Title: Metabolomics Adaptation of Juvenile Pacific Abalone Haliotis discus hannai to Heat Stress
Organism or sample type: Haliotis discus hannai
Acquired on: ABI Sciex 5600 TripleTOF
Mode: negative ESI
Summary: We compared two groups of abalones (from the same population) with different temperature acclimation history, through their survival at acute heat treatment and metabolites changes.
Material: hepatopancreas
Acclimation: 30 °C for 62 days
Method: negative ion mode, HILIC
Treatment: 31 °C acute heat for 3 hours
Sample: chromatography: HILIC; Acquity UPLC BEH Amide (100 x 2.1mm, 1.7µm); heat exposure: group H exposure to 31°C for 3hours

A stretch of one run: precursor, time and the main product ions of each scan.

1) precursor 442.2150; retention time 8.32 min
<pre>
1) 61.9902/67
2) 71.0144/100
3) 83.0455/29
4) 100.9825/29
5) 114.0606/29
6) 115.0066/29
7) 124.0028/29
8) 129.0530/29
9) 131.0756/29
10) 179.0542/29
11) 192.0287/33
12) 217.0038/33
13) 268.0844/33
14) 277.9643/33
15) 296.2010/33
16) 357.2213/33
17) 359.9969/33
18) 370.2490/33
19) 379.2289/33
20) 396.2713/67
21) 398.2600/67
22) 424.2215/33
</pre>

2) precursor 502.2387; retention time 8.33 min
<pre>
1) 59.0140/2
2) 61.9880/100
3) 68.0139/2
4) 71.0156/8
5) 86.9935/2
6) 111.0475/2
7) 113.0214/2
8) 126.0550/2
9) 141.0152/4
10) 142.0702/2
11) 145.0555/2
12) 159.0358/2
13) 167.0308/2
14) 179.0580/2
15) 233.0650/6
16) 239.0696/2
17) 328.1767/2
18) 338.1752/2
19) 422.3075/2
20) 440.3375/2
21) 466.2878/2
22) 484.2090/2
</pre>

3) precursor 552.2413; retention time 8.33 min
<pre>
1) 70.0419/43
2) 101.0192/50
3) 141.0186/50
4) 157.0624/100
5) 173.1022/100
6) 175.0490/43
7) 201.1370/43
8) 202.0329/43
9) 224.0573/43
10) 226.0939/43
11) 227.1009/43
12) 259.0818/50
13) 290.0849/50
14) 319.1185/50
15) 349.1320/43
16) 352.1108/43
17) 363.1340/50
18) 378.1624/43
19) 430.1583/50
20) 470.2868/50
21) 492.2045/50
22) 534.3264/50
</pre>

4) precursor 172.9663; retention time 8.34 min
<pre>
1) 41.0158/6
2) 76.9691/22
3) 78.9593/9
4) 83.0596/2
5) 112.0866/2
6) 114.0546/2
7) 131.0836/61
8) 136.9366/100
9) 154.9508/26
</pre>

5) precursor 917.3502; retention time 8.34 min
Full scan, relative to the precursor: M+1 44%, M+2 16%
<pre>
1) 76.9678/13
2) 113.0229/13
3) 131.0836/25
4) 136.9300/25
5) 161.0465/13
6) 202.0648/13
7) 255.1183/13
8) 341.1147/13
9) 575.1974/25
10) 593.2059/38
11) 735.1769/13
12) 737.1138/25
13) 747.2438/13
14) 767.2753/25
15) 775.1743/13
16) 785.2702/38
17) 795.8715/13
18) 797.1525/25
19) 827.2568/100
20) 827.3821/13
21) 855.1635/13
22) 899.2878/50
</pre>

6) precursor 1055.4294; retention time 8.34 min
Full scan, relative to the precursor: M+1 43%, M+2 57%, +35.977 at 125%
<pre>
1) 161.0394/52
2) 528.2173/100
3) 827.2568/52
4) 881.0952/52
5) 893.2758/52
6) 903.7604/52
7) 907.0376/43
8) 915.3222/43
9) 917.4237/43
10) 919.7066/43
11) 922.2953/43
12) 925.0929/43
13) 926.0634/43
14) 929.4449/43
15) 930.1219/43
16) 931.8371/43
17) 933.0215/43
18) 933.1288/43
19) 933.8587/43
20) 935.2463/52
21) 995.2195/52
22) 995.3702/100
</pre>

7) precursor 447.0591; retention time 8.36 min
<pre>
1) 59.0150/8
2) 61.9880/100
3) 112.9914/5
4) 144.0653/5
5) 165.0389/8
6) 173.1002/5
7) 201.0233/64
8) 222.0780/3
9) 223.0193/3
10) 224.0298/5
11) 225.0217/3
12) 241.1469/5
13) 266.1779/5
14) 273.1494/10
15) 282.9605/8
16) 326.0415/8
17) 327.0421/8
18) 328.0543/5
19) 349.2238/5
20) 357.0723/5
21) 384.2478/31
22) 385.2512/8
</pre>

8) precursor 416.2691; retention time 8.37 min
<pre>
1) 59.0140/34
2) 61.9891/100
3) 127.0747/34
4) 129.0993/34
5) 141.0185/34
6) 145.0995/100
7) 157.0254/34
8) 158.0078/34
9) 159.0003/100
10) 184.1026/34
11) 242.0950/34
12) 255.1811/34
13) 257.1514/34
14) 258.1529/34
15) 285.2227/66
16) 286.1942/34
17) 296.0849/34
18) 338.1906/34
19) 344.2338/34
20) 353.2033/100
21) 356.2603/66
22) 386.2422/66
</pre>

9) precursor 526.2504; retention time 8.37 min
<pre>
1) 61.9902/54
2) 141.0219/19
3) 175.0303/19
4) 184.0625/19
5) 220.0721/19
6) 226.1214/19
7) 244.1306/71
8) 346.1450/36
9) 350.0674/15
10) 352.1608/15
11) 353.2218/15
12) 362.0101/36
13) 368.2129/19
14) 369.2464/19
15) 387.8762/19
16) 406.1710/100
17) 448.1867/19
18) 448.2968/19
19) 463.2732/19
20) 464.3264/19
21) 466.3302/36
22) 482.2102/19
</pre>

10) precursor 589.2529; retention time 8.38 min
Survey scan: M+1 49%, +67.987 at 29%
<pre>
1) 61.9913/100
2) 71.0132/28
3) 136.9695/34
4) 141.0169/34
5) 161.0376/34
6) 173.1003/34
7) 244.1152/34
8) 277.0793/34
9) 322.9684/34
10) 342.9521/34
11) 346.1659/28
12) 364.8982/34
13) 406.1823/66
14) 424.8874/34
15) 446.9350/34
16) 448.1867/34
17) 469.0198/34
18) 480.9551/34
19) 485.2051/34
20) 526.2006/34
21) 529.1414/34
22) 589.2557/66
</pre>

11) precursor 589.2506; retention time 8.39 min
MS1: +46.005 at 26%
<pre>
1) 59.0118/29
2) 61.9891/100
3) 125.0252/29
4) 126.0423/29
5) 133.0150/29
6) 141.0118/29
7) 142.9996/29
8) 185.0381/29
9) 193.0309/29
10) 243.0668/29
11) 244.1174/67
12) 255.1069/29
13) 260.9784/29
14) 283.1048/29
15) 333.1340/29
16) 364.1629/33
17) 364.9438/33
18) 371.2068/33
19) 406.1851/100
20) 469.0015/33
21) 526.3552/33
22) 553.3926/67
</pre>

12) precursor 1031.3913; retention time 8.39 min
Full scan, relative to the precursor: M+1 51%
<pre>
1) 54.0387/86
2) 71.0132/86
3) 116.9725/86
4) 161.0482/86
5) 335.0836/86
6) 369.1815/100
7) 398.1869/86
8) 446.9380/86
9) 466.1966/86
10) 542.5795/86
11) 553.4191/86
12) 578.9410/86
13) 640.7925/86
14) 722.9283/86
15) 755.7922/86
16) 809.1518/86
17) 819.5142/86
18) 821.2087/86
19) 849.1205/100
20) 881.5830/86
21) 907.4733/86
22) 911.0922/100
</pre>

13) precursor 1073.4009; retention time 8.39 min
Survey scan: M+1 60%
<pre>
1) 49.0707/29
2) 51.9093/29
3) 99.0095/29
4) 179.0523/29
5) 221.0823/29
6) 255.1137/29
7) 337.1009/29
8) 341.1042/29
9) 369.2086/29
10) 600.2706/29
11) 665.2290/33
12) 737.2204/33
13) 767.2595/100
14) 809.1918/33
15) 827.2767/67
16) 869.2092/33
17) 893.1873/33
18) 911.2830/67
19) 953.2401/33
20) 989.3669/33
21) 1013.1164/33
22) 1013.5548/33
</pre>

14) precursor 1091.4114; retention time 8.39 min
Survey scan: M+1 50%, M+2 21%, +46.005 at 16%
<pre>
1) 53.0157/9
2) 187.1737/9
3) 208.9747/9
4) 253.0573/9
5) 421.2049/9
6) 442.0257/9
7) 485.1091/9
8) 567.1602/9
9) 665.2036/9
10) 707.2130/9
11) 737.2319/10
12) 827.2849/10
13) 911.1091/10
14) 969.2563/9
15) 969.8821/9
16) 973.1979/9
17) 989.3492/10
18) 1031.0513/10
19) 1031.3356/100
20) 1032.3197/10
21) 1052.3414/10
22) 1073.3196/31
</pre>

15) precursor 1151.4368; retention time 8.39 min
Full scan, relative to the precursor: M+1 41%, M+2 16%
<pre>
1) 323.0870/5
2) 425.1220/5
3) 503.1675/5
4) 545.1522/5
5) 605.2181/5
6) 629.2233/5
7) 647.1974/5
8) 665.2109/15
9) 707.2205/10
10) 737.2204/20
11) 741.6532/5
12) 749.2502/10
13) 767.2439/34
14) 809.2717/10
15) 827.2646/96
16) 869.2673/20
17) 911.2830/49
18) 929.2818/35
19) 989.3007/100
20) 1031.3265/25
21) 1073.3610/51
22) 1091.3363/31
</pre>

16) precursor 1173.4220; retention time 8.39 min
<pre>
1) 70.0019/21
2) 96.8857/21
3) 143.0534/21
4) 145.0555/21
5) 160.0617/21
6) 255.1069/21
7) 651.8785/21
8) 665.1819/21
9) 694.9600/21
10) 767.2089/25
11) 827.2646/50
12) 891.2228/25
13) 911.2745/25
14) 929.3118/50
15) 989.3537/75
16) 1011.3101/50
17) 1053.3218/50
18) 1053.4586/25
19) 1073.2874/50
20) 1091.3269/25
21) 1113.3165/25
22) 1151.3971/100
</pre>

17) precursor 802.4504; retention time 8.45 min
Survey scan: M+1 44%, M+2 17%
<pre>
1) 141.0135/100
2) 601.0592/100
3) 601.1901/100
4) 622.9571/86
5) 638.9616/86
6) 639.3666/86
7) 640.1841/86
8) 642.9107/86
9) 644.0229/86
10) 644.9005/86
11) 649.5518/86
12) 672.9788/86
13) 679.2822/86
14) 679.9233/86
15) 680.9570/100
16) 682.2999/86
17) 682.7735/100
18) 726.2532/100
19) 758.3557/100
20) 772.2499/100
21) 772.3749/100
22) 772.7655/100
</pre>

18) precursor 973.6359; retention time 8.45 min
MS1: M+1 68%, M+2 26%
<pre>
1) 141.0185/33
2) 161.0464/33
3) 173.1058/67
4) 223.0150/33
5) 793.0745/33
6) 802.4060/100
7) 822.1069/33
8) 851.4929/33
9) 851.9769/33
10) 852.8632/29
11) 853.1997/67
12) 853.7129/29
13) 854.0701/33
14) 854.2385/29
15) 858.8038/29
16) 859.2774/29
17) 895.8475/33
18) 913.3457/33
19) 913.5411/33
20) 914.2336/33
21) 944.3143/33
22) 969.7199/33
</pre>

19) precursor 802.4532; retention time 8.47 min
<pre>
1) 141.0218/50
2) 255.1046/50
3) 601.0452/50
4) 606.9650/50
5) 638.9437/50
6) 644.8575/50
7) 667.0422/43
8) 672.5850/43
9) 673.3433/43
10) 680.1907/100
11) 681.9657/43
12) 682.0942/43
13) 682.4062/43
14) 682.8504/100
15) 704.9274/50
16) 712.9008/50
17) 720.9456/50
18) 739.4271/50
19) 743.0734/50
20) 758.3709/50
21) 772.7731/50
22) 799.8721/50
</pre>

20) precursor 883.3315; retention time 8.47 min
<pre>
1) 101.0234/67
2) 141.0051/33
3) 161.0464/67
4) 173.1131/33
5) 742.4759/29
6) 742.9202/29
7) 745.9415/29
8) 751.6367/29
9) 758.9825/29
10) 763.0686/33
11) 779.2285/33
12) 791.4407/33
13) 801.1365/33
14) 802.3262/33
15) 802.4576/33
16) 821.6232/33
17) 822.9933/33
18) 823.2393/33
19) 839.7725/33
20) 853.2651/100
21) 853.7742/67
22) 874.2708/33
</pre>

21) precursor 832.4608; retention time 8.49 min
<pre>
1) 59.0161/50
2) 116.9724/43
3) 124.0027/43
4) 127.0381/43
5) 141.0184/50
6) 173.1038/50
7) 199.0238/43
8) 255.1090/50
9) 487.9667/50
10) 586.9650/50
11) 694.3409/100
12) 712.1241/50
13) 712.7431/50
14) 712.9081/50
15) 770.1967/50
16) 772.1949/50
17) 773.0386/50
18) 788.3638/50
19) 802.4096/50
20) 814.3884/50
21) 827.2802/50
22) 829.8488/50
</pre>

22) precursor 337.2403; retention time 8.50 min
<pre>
1) 42.0017/10
2) 59.0161/19
3) 61.9891/28
4) 63.9910/5
5) 72.9950/5
6) 78.9193/24
7) 94.0313/19
8) 96.9577/5
9) 109.0705/5
10) 110.0236/5
11) 110.9808/5
12) 131.0852/28
13) 141.0168/10
14) 173.1076/100
15) 194.9392/33
16) 201.0791/10
17) 206.1544/15
18) 258.9189/62
19) 274.1350/15
20) 274.8824/10
21) 293.1878/10
22) 318.8899/10
</pre>

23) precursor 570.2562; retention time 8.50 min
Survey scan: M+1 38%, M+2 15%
<pre>
1) 59.0193/6
2) 61.9902/12
3) 101.0305/6
4) 116.9254/47
5) 117.9274/23
6) 118.0511/6
7) 141.0185/12
8) 143.0164/6
9) 157.0694/23
10) 161.0482/12
11) 173.1039/6
12) 200.1277/6
13) 259.0907/29
14) 270.1268/12
15) 277.1120/18
16) 288.1254/23
17) 319.1133/100
18) 361.1255/18
19) 390.1600/12
20) 450.1851/42
21) 492.2011/18
22) 510.3930/12
</pre>

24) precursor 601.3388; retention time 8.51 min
<pre>
1) 59.0150/24
2) 61.9891/100
3) 116.9193/9
4) 141.0218/15
5) 144.0215/9
6) 173.1113/9
7) 211.1112/9
8) 216.9995/9
9) 231.1381/9
10) 255.1114/9
11) 265.1541/9
12) 273.1494/9
13) 360.9252/15
14) 375.0641/24
15) 437.0524/15
16) 457.0541/15
17) 458.9548/15
18) 538.3552/15
19) 539.0598/15
20) 557.3401/15
21) 571.2975/24
22) 583.2500/15
</pre>

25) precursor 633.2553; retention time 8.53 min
<pre>
1) 61.9880/58
2) 141.0152/100
3) 142.0232/29
4) 157.0588/46
5) 173.1058/29
6) 255.1092/29
7) 277.1003/46
8) 288.1230/58
9) 305.0283/17
10) 319.1158/29
11) 326.0339/17
12) 328.0365/17
13) 337.1060/17
14) 338.9818/17
15) 360.0181/17
16) 450.1940/58
17) 492.2012/29
18) 494.7954/29
19) 510.2121/46
20) 570.2198/75
21) 570.4044/29
22) 573.2205/29
</pre>

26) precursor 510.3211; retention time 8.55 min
<pre>
1) 41.9981/29
2) 59.0183/50
3) 61.9913/100
4) 89.0210/29
5) 116.9755/29
6) 122.9814/29
7) 124.0074/100
8) 127.0382/29
9) 131.0788/29
10) 139.0031/29
11) 140.0340/29
12) 141.0152/50
13) 157.0271/29
14) 168.0166/29
15) 174.0834/29
16) 213.0903/29
17) 257.1513/79
18) 258.1573/50
19) 259.0952/79
20) 319.1032/100
21) 346.9297/50
22) 448.2966/50
</pre>

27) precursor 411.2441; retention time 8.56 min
<pre>
1) 41.9990/9
2) 59.0150/100
3) 60.9940/9
4) 61.9880/48
5) 79.9589/9
6) 94.0313/70
7) 110.0280/9
8) 141.0218/24
9) 154.0651/15
10) 159.0056/9
11) 202.9547/9
12) 237.0876/24
13) 243.1785/9
14) 246.9800/39
15) 250.1194/9
16) 250.9224/9
17) 272.1979/15
18) 319.2188/15
19) 333.0647/15
20) 349.2080/15
21) 351.2120/15
22) 367.2372/15
</pre>

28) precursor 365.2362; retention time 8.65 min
<pre>
1) 41.9972/5
2) 59.0129/29
3) 61.9914/5
4) 66.0352/3
5) 74.9933/3
6) 78.9631/5
7) 87.0067/3
8) 89.0105/3
9) 94.0300/100
10) 96.9633/3
11) 119.0089/3
12) 139.0381/3
13) 141.0186/3
14) 157.0361/9
15) 159.1050/3
16) 179.0562/5
17) 191.0544/9
18) 201.0275/83
19) 203.0830/5
20) 274.8780/5
21) 286.9247/26
22) 305.2446/7
</pre>

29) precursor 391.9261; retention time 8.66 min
<pre>
1) 41.9990/6
2) 45.9931/6
3) 59.0129/10
4) 61.9880/100
5) 74.0276/10
6) 81.0319/10
7) 141.0185/10
8) 153.0934/6
9) 165.0462/6
10) 171.0320/6
11) 173.0226/6
12) 179.0617/6
13) 204.0593/6
14) 217.0037/6
15) 218.0152/16
16) 226.0030/6
17) 232.9234/6
18) 249.9706/10
19) 274.8778/40
20) 292.8992/41
21) 329.2034/10
22) 356.2285/10
</pre>

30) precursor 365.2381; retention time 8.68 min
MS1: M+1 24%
<pre>
1) 42.0026/3
2) 57.0336/3
3) 59.0139/31
4) 61.9868/7
5) 66.0374/3
6) 78.9580/4
7) 80.9206/3
8) 94.0285/99
9) 111.0504/3
10) 119.0134/4
11) 122.9907/3
12) 124.0105/3
13) 157.0358/7
14) 191.0561/4
15) 201.0252/100
16) 245.0931/4
17) 274.8846/7
18) 282.9462/4
19) 286.9171/32
20) 292.8918/4
21) 305.2540/4
22) 327.2300/4
</pre>

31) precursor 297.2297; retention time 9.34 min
<pre>
1) 59.0129/28
2) 61.9902/14
3) 79.9577/8
4) 80.9169/28
5) 94.9781/22
6) 96.9578/8
7) 100.0807/8
8) 117.0501/8
9) 119.0519/8
10) 122.9784/36
11) 143.0871/8
12) 149.0088/14
13) 151.0797/8
14) 157.0360/8
15) 159.0057/8
16) 175.0304/8
17) 176.9750/14
18) 183.0098/100
19) 184.0226/22
20) 198.0419/8
21) 233.1960/14
22) 264.9850/22
</pre>

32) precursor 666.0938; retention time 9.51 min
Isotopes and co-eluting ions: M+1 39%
<pre>
1) 59.0182/9
2) 61.9891/9
3) 96.9646/9
4) 141.0185/100
5) 142.0199/9
6) 179.0541/9
7) 213.9588/9
8) 359.9486/9
9) 419.9597/9
10) 423.9462/9
11) 440.8976/9
12) 441.9398/16
13) 463.8932/9
14) 485.9543/16
15) 501.8820/9
16) 505.8535/9
17) 507.9005/9
18) 521.9569/9
19) 523.9301/16
20) 527.8456/9
21) 584.0307/16
22) 605.9337/16
</pre>

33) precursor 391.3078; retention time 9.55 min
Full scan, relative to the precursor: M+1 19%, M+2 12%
<pre>
1) 59.0139/100
2) 60.9951/4
3) 61.9879/79
4) 63.9921/4
5) 78.9605/4
6) 80.9104/4
7) 129.0545/7
8) 141.0167/34
9) 145.0317/4
10) 150.9879/4
11) 159.0764/4
12) 165.0334/4
13) 173.0890/4
14) 217.0429/7
15) 246.9887/15
16) 248.9827/12
17) 270.9241/12
18) 276.8662/7
19) 292.8965/7
20) 299.0421/7
21) 331.2742/7
22) 357.0190/7
</pre>

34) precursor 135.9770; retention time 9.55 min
<pre>
1) 61.9879/100
2) 64.9716/86
3) 65.9997/100
4) 79.9564/100
5) 80.9686/86
6) 81.9516/86
7) 92.0509/100
8) 94.0422/86
9) 100.9287/100
10) 107.0370/86
11) 119.0226/86
12) 135.9761/100
</pre>

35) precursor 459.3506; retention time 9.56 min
<pre>
1) 56.9954/25
2) 59.0182/100
3) 61.9890/75
4) 78.9118/21
5) 81.9516/21
6) 99.0486/21
7) 99.9260/21
8) 105.0717/21
9) 116.9268/21
10) 124.0073/50
11) 134.9865/21
12) 294.8937/25
13) 316.9028/25
14) 340.8730/25
15) 358.8642/25
16) 369.2461/25
17) 376.8814/25
18) 378.8810/25
19) 381.2124/25
20) 398.9778/25
21) 399.2389/25
22) 422.8530/25
</pre>

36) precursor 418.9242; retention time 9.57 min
<pre>
1) 59.0118/25
2) 61.9891/50
3) 78.9593/50
4) 172.9487/25
5) 173.1077/25
6) 176.9319/25
7) 194.9373/75
8) 236.9859/25
9) 243.1391/25
10) 254.9521/50
11) 258.9392/75
12) 274.8755/50
13) 276.9460/50
14) 280.9148/25
15) 292.8919/25
16) 294.9012/25
17) 298.9573/25
18) 318.8925/75
19) 336.8893/25
20) 340.8681/100
21) 356.2285/50
22) 358.8778/75
</pre>

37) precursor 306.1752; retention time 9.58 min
<pre>
1) 45.9978/5
2) 59.0107/5
3) 60.9666/5
4) 61.9880/100
5) 63.9967/5
6) 72.9975/5
7) 78.9219/11
8) 79.0905/5
9) 92.0159/5
10) 98.0219/5
11) 99.0892/5
12) 102.0572/5
13) 114.0245/5
14) 124.0090/6
15) 128.0349/6
16) 135.0405/6
17) 142.0182/6
18) 175.0359/6
19) 209.9469/11
20) 227.9551/11
21) 245.9564/6
22) 287.9251/11
</pre>

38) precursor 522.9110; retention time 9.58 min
<pre>
1) 59.0139/26
2) 61.9913/50
3) 96.9535/26
4) 141.0152/50
5) 217.0120/26
6) 258.9143/26
7) 276.9507/76
8) 282.9488/26
9) 297.1619/26
10) 298.8941/26
11) 340.8629/26
12) 342.9651/26
13) 349.1004/26
14) 358.9496/100
15) 362.9036/76
16) 378.9224/50
17) 380.8643/76
18) 384.8845/50
19) 402.8584/26
20) 406.9048/26
21) 422.8591/50
22) 486.8471/50
</pre>

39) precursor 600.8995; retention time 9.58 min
<pre>
1) 59.0172/27
2) 61.9891/14
3) 141.0202/41
4) 322.9532/14
5) 358.8831/27
6) 378.9224/27
7) 418.8633/14
8) 422.8851/14
9) 438.8847/14
10) 440.9657/14
11) 444.8548/27
12) 456.9310/14
13) 458.8947/14
14) 462.8619/100
15) 482.8615/14
16) 500.8407/53
17) 504.8680/14
18) 518.8763/14
19) 520.8917/14
20) 522.8372/41
21) 538.7890/14
22) 540.8297/14
</pre>

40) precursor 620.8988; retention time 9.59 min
<pre>
1) 59.0171/25
2) 61.9890/25
3) 116.9709/25
4) 141.0117/100
5) 142.0198/50
6) 358.9360/75
7) 380.8832/25
8) 396.8669/25
9) 418.8169/25
10) 420.9104/25
11) 422.8616/25
12) 440.8826/25
13) 441.8835/25
14) 442.9269/25
15) 444.9077/25
16) 456.8734/25
17) 457.8412/25
18) 460.7988/25
19) 478.8304/50
20) 522.8592/50
21) 524.8115/50
22) 584.7914/75
</pre>

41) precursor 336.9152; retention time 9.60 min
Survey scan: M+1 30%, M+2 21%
<pre>
1) 43.0039/11
2) 59.0171/11
3) 61.9879/6
4) 80.9167/6
5) 94.9821/6
6) 99.0094/6
7) 101.0261/11
8) 154.9436/22
9) 163.0517/6
10) 172.9596/27
11) 173.1112/11
12) 176.9298/27
13) 181.0509/6
14) 192.9409/6
15) 194.9391/22
16) 210.9518/6
17) 236.8905/17
18) 254.9429/11
19) 258.9164/77
20) 273.9952/6
21) 274.8752/100
22) 318.8846/73
</pre>

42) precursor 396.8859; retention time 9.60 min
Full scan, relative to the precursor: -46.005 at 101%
<pre>
1) 59.0150/100
2) 61.9868/26
3) 86.0236/26
4) 141.0201/76
5) 154.9401/26
6) 172.9633/50
7) 176.9279/50
8) 181.0226/26
9) 194.9469/50
10) 217.0056/76
11) 232.9210/76
12) 236.8927/26
13) 254.9002/76
14) 258.9367/50
15) 274.8892/26
16) 276.9387/26
17) 279.1343/26
18) 280.9027/50
19) 296.8565/26
20) 314.8696/50
21) 318.8846/76
22) 336.9096/26
</pre>

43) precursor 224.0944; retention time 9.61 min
<pre>
1) 59.0161/8
2) 59.9678/6
3) 60.9665/6
4) 61.9891/15
5) 65.0385/6
6) 70.0348/6
7) 74.9932/6
8) 75.9907/8
9) 78.9181/15
10) 84.0500/6
11) 90.0369/6
12) 94.0272/6
13) 96.0135/6
14) 101.9762/8
15) 118.0434/100
16) 138.0141/8
17) 150.0070/8
18) 153.0620/8
19) 167.0707/8
20) 181.0529/23
21) 195.0706/15
22) 196.0710/15
</pre>

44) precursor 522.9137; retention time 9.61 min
<pre>
1) 59.0161/66
2) 87.0433/28
3) 141.0118/66
4) 276.9412/66
5) 296.9244/34
6) 297.1472/34
7) 340.8705/66
8) 342.8635/34
9) 358.9415/66
10) 362.8660/66
11) 378.9304/34
12) 380.8614/34
13) 384.9036/34
14) 400.8496/34
15) 422.8849/100
16) 442.7526/34
17) 442.9537/34
18) 444.9109/66
19) 460.8050/66
20) 462.8556/100
21) 486.8810/34
22) 504.7731/34
</pre>

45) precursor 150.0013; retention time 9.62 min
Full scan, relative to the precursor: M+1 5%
<pre>
1) 41.9990/100
2) 59.0182/5
3) 79.9589/5
4) 107.0428/5
</pre>

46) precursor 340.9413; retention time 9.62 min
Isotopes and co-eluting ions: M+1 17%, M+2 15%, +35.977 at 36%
<pre>
1) 43.0003/29
2) 59.0161/33
3) 61.9868/67
4) 77.0405/29
5) 89.0250/33
6) 98.0205/29
7) 100.9386/29
8) 119.9750/29
9) 123.0422/29
10) 125.0251/29
11) 129.0561/29
12) 143.0500/29
13) 159.0002/33
14) 176.9355/33
15) 190.9279/33
16) 232.9233/33
17) 258.9323/67
18) 278.8786/33
19) 280.9076/100
20) 281.2327/33
21) 297.0770/33
22) 304.9251/33
</pre>

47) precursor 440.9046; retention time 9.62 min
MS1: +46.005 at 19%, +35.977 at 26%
<pre>
1) 59.0139/50
2) 61.9902/25
3) 141.0218/21
4) 176.9280/50
5) 179.0071/21
6) 183.0686/21
7) 188.9370/21
8) 200.9436/21
9) 205.0783/21
10) 218.9851/21
11) 258.9368/25
12) 276.9388/50
13) 280.9052/50
14) 296.8832/25
15) 297.1521/50
16) 298.8915/25
17) 340.8679/100
18) 360.8557/25
19) 362.8900/50
20) 380.8422/25
21) 404.8294/25
22) 422.8618/50
</pre>

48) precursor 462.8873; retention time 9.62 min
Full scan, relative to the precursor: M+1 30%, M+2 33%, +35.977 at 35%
<pre>
1) 60.9940/43
2) 61.9857/43
3) 116.9710/43
4) 123.0889/43
5) 141.0168/50
6) 159.0126/43
7) 201.0312/50
8) 207.0128/50
9) 217.0409/50
10) 223.0234/50
11) 237.0854/43
12) 241.0202/43
13) 256.8966/43
14) 258.9278/43
15) 280.9170/100
16) 298.9401/50
17) 344.8700/50
18) 362.9222/100
19) 380.8532/50
20) 384.8816/50
21) 400.8243/50
22) 444.8427/50
</pre>

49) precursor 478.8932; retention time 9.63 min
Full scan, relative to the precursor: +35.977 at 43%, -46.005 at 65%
<pre>
1) 43.0012/29
2) 59.0139/29
3) 61.9913/29
4) 74.0288/29
5) 141.0201/33
6) 158.0094/29
7) 181.0113/29
8) 208.1081/29
9) 216.0441/29
10) 236.8799/29
11) 241.0639/29
12) 248.9650/29
13) 254.9026/33
14) 255.9492/29
15) 258.9391/29
16) 318.8522/33
17) 336.8840/33
18) 358.8802/100
19) 378.8647/33
20) 382.8524/33
21) 396.8698/100
22) 400.8102/33
</pre>

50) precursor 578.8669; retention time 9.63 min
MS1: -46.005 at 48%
<pre>
1) 59.0139/100
2) 61.9891/43
3) 96.9798/43
4) 126.9020/43
5) 138.0207/43
6) 141.0218/50
7) 142.0131/43
8) 142.9928/43
9) 200.9575/43
10) 259.0590/43
11) 418.8517/100
12) 436.8261/50
13) 440.8150/100
14) 444.8338/50
15) 456.8376/50
16) 478.8060/50
17) 482.8551/100
18) 496.8104/50
19) 498.8359/50
20) 500.8373/100
21) 524.7603/50
22) 542.7463/100
</pre>

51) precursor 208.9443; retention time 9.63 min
<pre>
1) 45.9911/43
2) 59.0096/43
3) 75.0151/43
4) 79.9577/43
5) 87.0066/43
6) 96.9522/43
7) 119.0272/43
8) 121.0334/43
9) 124.0090/50
10) 130.9581/43
11) 135.9991/50
12) 136.9349/50
13) 142.9980/43
14) 148.9762/50
15) 154.9473/100
16) 160.9056/43
17) 163.0195/43
18) 166.9818/50
19) 172.9561/43
</pre>

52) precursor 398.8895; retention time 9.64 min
<pre>
1) 43.0012/33
2) 59.0107/67
3) 61.9924/33
4) 79.9627/29
5) 87.0053/29
6) 141.0185/33
7) 172.9561/33
8) 256.9012/33
9) 258.9279/33
10) 276.8828/33
11) 278.9210/33
12) 280.8959/33
13) 298.8941/33
14) 314.8599/33
15) 316.9055/33
16) 318.8749/67
17) 320.8428/33
18) 336.8249/33
19) 339.1941/33
20) 362.8528/100
21) 363.1928/33
22) 380.8698/33
</pre>

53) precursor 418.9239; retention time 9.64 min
<pre>
1) 59.0118/30
2) 61.9902/20
3) 167.0090/10
4) 172.9542/10
5) 173.1021/10
6) 176.9337/10
7) 194.9510/20
8) 254.9521/20
9) 258.9347/30
10) 274.8778/30
11) 276.9343/40
12) 280.9053/20
13) 300.8629/10
14) 318.8875/77
15) 319.0205/10
16) 319.8770/10
17) 336.8945/40
18) 338.8525/10
19) 340.8707/100
20) 356.8626/10
21) 358.8831/50
22) 400.8273/20
</pre>

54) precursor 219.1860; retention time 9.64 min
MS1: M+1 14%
<pre>
1) 58.0292/43
2) 59.0161/100
3) 61.9858/50
4) 80.9193/50
5) 82.0293/43
6) 101.0686/43
7) 131.0466/43
8) 133.0198/43
9) 136.9349/43
10) 154.9508/43
11) 156.9725/43
12) 158.9153/43
13) 159.1315/43
14) 161.0536/43
15) 175.0415/43
</pre>

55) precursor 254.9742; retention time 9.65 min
<pre>
1) 41.9981/100
2) 58.0324/4
3) 59.0118/3
4) 71.0179/3
5) 78.9219/4
6) 80.9168/28
7) 83.0506/4
8) 85.0294/3
9) 111.0564/3
10) 113.0124/3
11) 116.9330/3
12) 129.0227/3
13) 131.0739/4
14) 136.9365/7
15) 139.0032/3
16) 154.9455/44
17) 172.9542/7
18) 174.9374/7
19) 176.9262/7
20) 194.9079/4
21) 236.8864/4
22) 254.9723/4
</pre>

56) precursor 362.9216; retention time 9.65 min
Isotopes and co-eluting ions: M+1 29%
<pre>
1) 57.0368/43
2) 59.0150/100
3) 61.9935/50
4) 90.8723/43
5) 101.0630/43
6) 110.9735/50
7) 117.0409/43
8) 124.0012/43
9) 141.0102/43
10) 145.0639/43
11) 164.0025/43
12) 167.0199/43
13) 172.9653/43
14) 182.9203/100
15) 198.9506/50
16) 220.8943/50
17) 238.9066/100
18) 280.8865/100
19) 282.8944/50
20) 301.0969/50
21) 302.8698/50
22) 327.2302/50
</pre>

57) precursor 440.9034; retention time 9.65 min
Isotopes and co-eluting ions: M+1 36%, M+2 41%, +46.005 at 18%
<pre>
1) 59.0161/33
2) 61.9880/67
3) 141.0152/33
4) 194.9451/67
5) 198.9585/33
6) 258.9392/33
7) 267.1579/67
8) 274.8871/33
9) 276.9366/100
10) 280.9100/67
11) 294.8891/33
12) 296.9342/33
13) 298.8892/33
14) 334.8984/67
15) 340.8733/100
16) 342.8454/33
17) 344.9772/33
18) 358.8804/67
19) 362.9063/100
20) 374.8410/33
21) 378.1786/33
22) 422.8765/67
</pre>

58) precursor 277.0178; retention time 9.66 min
<pre>
1) 40.0201/21
2) 61.9902/25
3) 65.9997/21
4) 76.9690/25
5) 79.9539/21
6) 95.0479/21
7) 116.9618/21
8) 158.9648/21
9) 176.9392/50
10) 194.9431/21
11) 196.9693/50
12) 198.9921/21
13) 214.2570/21
14) 214.9116/25
15) 219.1099/21
16) 236.9902/21
17) 240.9134/75
18) 258.9278/100
</pre>

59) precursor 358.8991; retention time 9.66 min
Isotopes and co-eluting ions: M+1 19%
<pre>
1) 59.0128/80
2) 80.9168/17
3) 105.0314/17
4) 112.9854/17
5) 116.9299/20
6) 121.0271/17
7) 131.0819/17
8) 176.9355/40
9) 178.0532/20
10) 190.9473/17
11) 194.9490/20
12) 198.9049/20
13) 214.9281/40
14) 216.9084/17
15) 220.9317/17
16) 242.0183/17
17) 258.9188/100
18) 263.0005/17
19) 274.8940/17
20) 280.8981/60
21) 292.8966/17
22) 297.1690/17
</pre>

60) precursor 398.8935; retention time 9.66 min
<pre>
1) 42.0090/29
2) 43.0021/29
3) 59.0161/67
4) 61.9824/33
5) 116.9299/29
6) 118.9459/29
7) 123.0344/29
8) 125.0550/29
9) 129.1120/29
10) 163.0787/33
11) 238.8999/33
12) 258.9527/33
13) 278.9467/33
14) 296.8590/33
15) 298.8770/33
16) 314.8698/33
17) 318.8547/33
18) 335.1812/33
19) 338.8756/33
20) 339.2509/33
21) 362.8499/100
22) 363.2033/33
</pre>

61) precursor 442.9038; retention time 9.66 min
<pre>
1) 59.0139/100
2) 61.9880/33
3) 78.9555/29
4) 141.0101/33
5) 144.9759/29
6) 161.0089/29
7) 164.9739/29
8) 181.1248/29
9) 187.1237/29
10) 224.1813/33
11) 279.1321/33
12) 280.9170/33
13) 292.8894/33
14) 318.9300/33
15) 342.8557/33
16) 352.8757/33
17) 360.8610/33
18) 362.9195/67
19) 364.8845/67
20) 365.2228/33
21) 383.2484/33
22) 424.8118/33
</pre>

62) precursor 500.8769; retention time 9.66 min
<pre>
1) 61.9857/29
2) 96.9660/29
3) 114.9311/29
4) 141.0184/33
5) 141.9914/29
6) 184.9443/29
7) 194.9588/33
8) 276.9458/100
9) 325.1793/67
10) 327.1614/33
11) 336.9047/67
12) 340.8679/67
13) 358.8776/100
14) 378.8565/33
15) 382.8524/33
16) 400.8721/67
17) 418.8517/33
18) 422.8907/67
19) 438.8727/33
20) 440.8887/33
21) 464.8199/67
22) 482.8212/67
</pre>

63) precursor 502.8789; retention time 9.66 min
<pre>
1) 42.0035/29
2) 61.9868/33
3) 109.0044/29
4) 141.0184/33
5) 142.0182/29
6) 256.9439/33
7) 257.1512/29
8) 258.9255/29
9) 260.9284/29
10) 274.8800/29
11) 276.9458/33
12) 279.0969/29
13) 292.0627/29
14) 300.9066/29
15) 317.8768/29
16) 358.8590/33
17) 360.8236/33
18) 378.8784/33
19) 384.8319/33
20) 402.8412/67
21) 424.8640/100
22) 466.9219/33
</pre>
